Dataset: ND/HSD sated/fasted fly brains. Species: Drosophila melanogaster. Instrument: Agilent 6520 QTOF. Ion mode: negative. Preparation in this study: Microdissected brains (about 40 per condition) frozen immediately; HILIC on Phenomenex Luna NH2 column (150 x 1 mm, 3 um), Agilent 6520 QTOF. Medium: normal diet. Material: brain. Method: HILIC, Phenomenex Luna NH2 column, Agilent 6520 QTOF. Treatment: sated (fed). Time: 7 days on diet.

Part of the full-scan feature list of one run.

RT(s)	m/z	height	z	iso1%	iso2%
1224	255.235	9.9e2	-	-	-
1224	176.894	8.0e2	-	-	-
1224	650.071	7.4e2	-	-	-
1225	196.909	1.2e3	-	-	-
1226	176.934	9.6e2	-	-	-
1227	643.115	1.8e3	1	37	22
1227	1030.006	1.0e3	-	-	-
1227	691.972	9.9e2	-	-	-
1227	412.821	8.5e2	-	-	-
1233	138.938	1.0e3	-	-	-
1233	306.076	8.9e2	-	-	-
1234	440.026	1.3e3	-	-	-
1234	212.911	1.3e3	-	-	-
1234	176.930	9.4e2	-	-	-
1234	141.016	8.6e2	-	-	-
1235	400.006	1.7e3	-	-	-
1235	133.016	8.4e2	-	-	-
1236	384.034	1.3e3	-	-	-
1239	882.386	9.5e2	2	76	-
1241	173.110	8.3e2	-	-	-
1243	59.015	9.0e2	-	-	-
1243	186.992	8.4e2	-	-	-
1244	494.940	1.1e3	-	-	-
1245	234.917	2.6e3	-	-	-
1245	150.937	1.3e3	-	-	-
1245	248.971	9.6e2	-	-	-
1245	138.938	9.1e2	-	-	-
1245	260.919	9.0e2	-	-	-
1249	255.233	1.0e3	-	-	-
1249	502.213	8.7e2	-	-	-
1250	194.903	2.0e3	-	-	-
1250	471.209	1.8e3	-	-	-
1251	174.047	8.1e2	-	-	-
1252	332.109	9.7e2	-	-	-
1252	350.856	8.7e2	-	-	-
1252	254.958	8.1e2	-	-	-
1252	208.072	7.2e2	-	-	-
1253	431.179	1.2e3	-	-	-
1253	167.026	1.1e3	-	-	-
1253	558.274	8.0e2	-	-	-
